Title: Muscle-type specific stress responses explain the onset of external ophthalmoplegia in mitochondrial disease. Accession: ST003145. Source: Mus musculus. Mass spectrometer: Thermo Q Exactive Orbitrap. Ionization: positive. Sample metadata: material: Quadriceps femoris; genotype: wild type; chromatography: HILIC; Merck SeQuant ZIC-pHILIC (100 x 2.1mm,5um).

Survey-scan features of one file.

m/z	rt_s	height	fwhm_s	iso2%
632.135	601	4.9e6	6	-
215.070	601	4.1e6	8	-
545.077	601	3.2e6	7	-
420.062	601	3.2e6	7	-
638.190	602	5.3e6	6	-
132.077	604	4.8e9	9	-
513.176	604	1.2e7	10	-
388.161	604	2.9e6	13	-
90.055	605	6.2e7	20	-
775.313	605	2.8e6	8	-
263.146	606	3.3e8	12	1
133.074	606	5.6e7	19	-
132.081	606	4.9e7	19	-
132.072	606	4.7e7	13	-
644.245	606	5.5e6	9	-
132.072	607	4.7e7	16	-
519.231	607	2.0e7	9	4
132.117	607	1.2e7	17	-
650.300	607	5.0e6	8	-
72.055	607	4.0e6	16	-
87.079	607	3.2e6	21	-
525.285	608	1.7e7	7	-
132.086	608	6.9e6	15	-
264.143	608	5.5e6	12	-
132.118	609	1.2e7	20	-
426.117	609	5.0e6	13	-
114.066	610	1.7e7	21	-
132.093	610	4.2e6	12	-
432.171	610	4.1e6	7	-
132.240	610	3.2e6	14	-
132.198	610	2.6e6	19	-
170.033	612	4.4e7	10	7
132.036	612	1.3e7	19	-
132.073	613	4.8e7	3	-
207.989	613	3.3e6	7	-
439.161	614	5.1e6	7	-
201.934	614	3.0e6	13	-
147.076	615	1.6e8	6	-
222.988	615	4.1e6	9	-
130.050	616	9.0e7	10	-
346.047	616	2.3e7	8	9
84.044	616	5.2e6	7	-
110.027	616	3.1e6	8	-
308.091	617	1.1e8	9	5
185.032	619	1.4e7	9	8
133.061	620	6.5e6	8	-
88.112	620	3.5e6	14	-
257.124	621	5.0e6	8	-
94.930	621	3.7e6	12	-
146.092	624	7.0e6	8	-
148.060	626	4.8e7	5	1
106.086	626	3.9e7	9	-
265.070	626	3.7e7	17	6
83.060	626	4.7e6	41	-
74.096	626	4.5e6	16	-
132.073	626	3.2e6	9	-
184.073	628	4.1e7	10	-
227.105	628	9.5e6	12	-
114.061	629	8.8e6	13	-
227.114	630	1.4e9	13	-
453.220	630	5.6e7	8	3
271.104	630	5.3e7	12	-
156.077	630	3.3e7	13	-
110.071	630	6.4e6	12	-
164.082	630	4.4e6	16	-
491.177	630	4.1e6	10	-
210.087	631	3.7e7	15	-
228.111	631	1.9e7	12	-
198.087	631	1.5e7	14	-
181.108	631	1.3e7	14	-
104.071	631	5.7e6	13	-
216.063	631	3.1e6	10	-
209.103	633	6.7e6	14	-
90.055	634	2.6e7	7	-
106.086	634	1.1e7	8	-
104.071	635	6.3e6	10	-
106.050	636	5.5e6	3	-
158.154	637	5.9e6	27	-
245.113	637	2.7e6	9	-
118.086	638	3.9e6	56	-
76.039	640	1.6e7	3	-
106.050	640	1.5e7	5	1
170.093	643	7.0e6	30	-
176.103	645	5.0e7	3	-
212.095	645	3.6e7	33	5
134.045	645	1.2e7	9	-
381.079	645	2.7e6	23	7
489.115	646	1.7e7	9	4
214.059	646	3.4e6	8	9
218.114	648	1.8e7	9	-
132.077	649	1.0e9	5	-
133.080	649	4.7e7	5	-
241.130	649	1.7e7	5	-
126.022	649	1.5e7	5	-
90.055	649	1.4e7	5	-
147.077	649	5.3e6	5	-
114.066	649	5.2e6	21	-
162.113	649	4.3e6	3	-
173.021	650	2.8e6	10	-
176.103	651	1.4e8	7	1
159.077	651	4.8e7	10	1
74.096	651	5.0e6	22	-
231.098	652	2.9e6	9	-
325.043	656	7.1e6	9	2
360.150	657	2.1e7	19	3
168.044	657	6.2e6	11	5
118.061	658	5.2e6	9	-
174.149	660	4.2e6	16	-
137.046	662	6.5e6	4	-
74.096	664	5.2e6	18	-
132.077	668	1.4e8	5	-
349.054	672	3.9e8	13	2
137.046	672	1.8e8	13	-
697.101	672	4.1e7	10	6
97.028	672	4.9e6	12	-
231.027	672	4.5e6	12	-
233.067	672	3.6e6	12	-
579.074	673	3.2e6	14	7
138.049	676	4.5e6	6	-
74.096	680	6.7e6	12	-
114.066	680	3.7e6	27	-
104.071	680	3.5e6	9	-
83.060	680	3.2e6	5	-
74.096	687	3.8e6	7	-
522.203	689	5.5e6	19	5
74.097	692	4.0e6	6	-
132.077	696	1.0e7	12	-
74.096	696	5.8e6	7	-
156.077	703	4.5e6	12	-
132.077	708	9.4e6	16	-
118.086	708	3.2e6	63	-
156.077	709	5.3e6	8	-
364.065	717	1.1e7	11	2
74.096	718	7.0e6	6	-
205.118	718	2.8e6	10	-
156.077	720	6.3e6	12	-
133.080	727	1.9e7	5	-
126.022	727	1.0e7	5	-
132.071	727	3.2e6	5	-
305.098	728	6.0e6	10	2
350.156	729	2.7e6	10	2
74.096	736	8.5e6	6	-
114.066	736	3.3e6	100	-
83.060	736	2.6e6	20	-
156.077	737	7.2e6	38	-
74.096	741	7.7e6	11	-
176.165	743	3.0e7	17	-
74.096	747	8.5e6	6	-
74.096	760	6.8e6	5	-
126.103	761	3.7e6	19	-
74.096	766	8.3e6	16	-
132.077	766	3.2e6	12	-
156.077	774	4.1e6	17	-
118.086	774	3.3e6	14	-
132.077	779	2.6e6	5	-
74.096	780	6.3e6	4	-
203.150	795	4.2e6	13	-
156.077	795	3.1e6	11	-
74.096	798	9.0e6	22	-
74.097	809	1.0e7	5	-
104.107	815	1.2e8	5	-
156.077	815	2.6e6	43	-
74.096	816	1.2e7	16	-
114.066	817	3.0e6	23	-
189.160	821	2.0e7	12	-
62.060	822	5.6e6	11	-
114.066	822	3.0e6	6	-
104.107	823	3.3e8	7	-
114.066	827	2.9e6	8	-
74.097	829	8.0e6	5	-
357.250	833	2.6e7	15	-
118.086	834	2.9e6	65	-
179.129	835	1.2e7	16	-
74.096	838	8.2e6	13	-
74.097	846	6.6e6	7	-
132.077	846	3.4e6	38	-
74.096	854	7.7e6	12	-
74.097	869	7.6e6	6	-
118.086	872	3.4e6	19	-
74.096	875	9.3e6	12	-
114.066	885	3.1e6	38	-
74.096	889	9.7e6	12	-
246.181	899	3.9e7	15	1
130.086	900	8.9e6	6	-
147.113	905	3.3e7	13	-
130.086	905	1.1e7	8	1
191.103	905	2.8e6	12	-
74.096	906	1.1e7	17	-
112.087	906	7.4e6	19	-
118.086	906	3.1e6	40	-
114.066	906	3.1e6	42	-
74.097	909	7.7e6	5	-
74.096	919	9.0e6	14	-
118.086	919	2.7e6	7	-
194.085	925	2.9e6	38	-
74.097	927	9.0e6	11	-
118.086	941	2.8e6	52	-
175.119	942	5.5e7	15	-
74.096	942	9.6e6	5	-
74.097	953	8.3e6	8	-
114.066	963	2.6e6	26	-
132.077	969	3.8e6	5	1
74.096	971	9.4e6	8	-
74.096	980	1.1e7	12	-
118.086	980	3.1e6	24	-
114.066	980	2.8e6	25	-
74.096	991	1.1e7	17	-
74.096	1003	9.7e6	16	-
74.096	1020	9.0e6	8	-
74.097	1026	7.7e6	8	-
74.096	1032	1.2e7	18	-
114.066	1032	3.2e6	42	-
74.097	1051	8.4e6	5	-
118.086	1052	3.3e6	60	-
114.066	1052	2.9e6	14	-
74.096	1053	1.1e7	7	-
74.097	1068	1.2e7	6	-
114.066	1068	2.6e6	7	-
74.096	1081	9.1e6	7	-
74.097	1087	8.2e6	7	-
74.097	1090	1.1e7	8	-
74.097	1092	9.4e6	6	-
114.066	1098	2.8e6	31	-
74.097	1107	1.0e7	6	-
74.097	1114	9.2e6	8	-
114.066	1114	2.8e6	11	-
118.086	1119	2.7e6	5	-
74.097	1120	1.1e7	6	-
74.097	1125	1.0e7	5	-
74.096	1134	1.1e7	19	-
114.066	1140	2.8e6	11	-
74.097	1144	6.0e6	7	-
114.066	1149	2.6e6	5	-
74.096	1150	9.8e6	17	-
74.097	1176	9.1e6	5	-
114.066	1184	2.8e6	36	-
74.097	1185	1.1e7	5	-
114.066	1191	2.7e6	6	-
74.097	1192	1.1e7	8	-
114.066	1198	2.7e6	51	-
59.061	1210	3.2e6	8	-
59.061	1215	4.5e6	4	-
74.096	1217	8.9e6	6	-
59.061	1219	6.1e6	6	-
74.096	1223	1.1e7	7	-
59.061	1223	9.4e6	8	-
59.061	1228	1.2e7	13	-
74.096	1228	9.1e6	5	-
74.096	1231	1.0e7	25	-
59.061	1239	1.1e7	14	-
114.066	1250	2.6e6	12	-
59.061	1252	7.4e6	7	-
114.066	1261	2.8e6	19	-
59.061	1263	5.7e6	8	-
59.061	1267	5.3e6	6	-
74.096	1273	3.5e6	12	-
83.060	1279	4.0e6	23	-
74.097	1279	3.3e6	5	-
59.061	1287	3.8e6	8	-
83.060	1296	3.4e6	6	-
83.060	1304	3.8e6	11	-
83.060	1317	3.5e6	6	-
83.060	1321	4.2e6	8	-
74.096	1321	3.0e6	22	-
83.060	1326	2.9e6	7	-
83.060	1334	3.7e6	7	-
83.060	1339	3.8e6	6	-
74.096	1340	2.8e6	11	-
83.060	1350	4.2e6	29	-
74.096	1354	2.8e6	10	-
83.060	1371	3.0e6	7	-
83.060	1385	4.4e6	12	-
74.096	1385	2.6e6	4	-
83.060	1396	4.0e6	7	-
83.060	1402	3.8e6	6	-
83.060	1408	2.8e6	7	-
83.060	1413	3.5e6	7	-
83.060	1419	3.9e6	10	-
83.060	1426	3.2e6	10	-
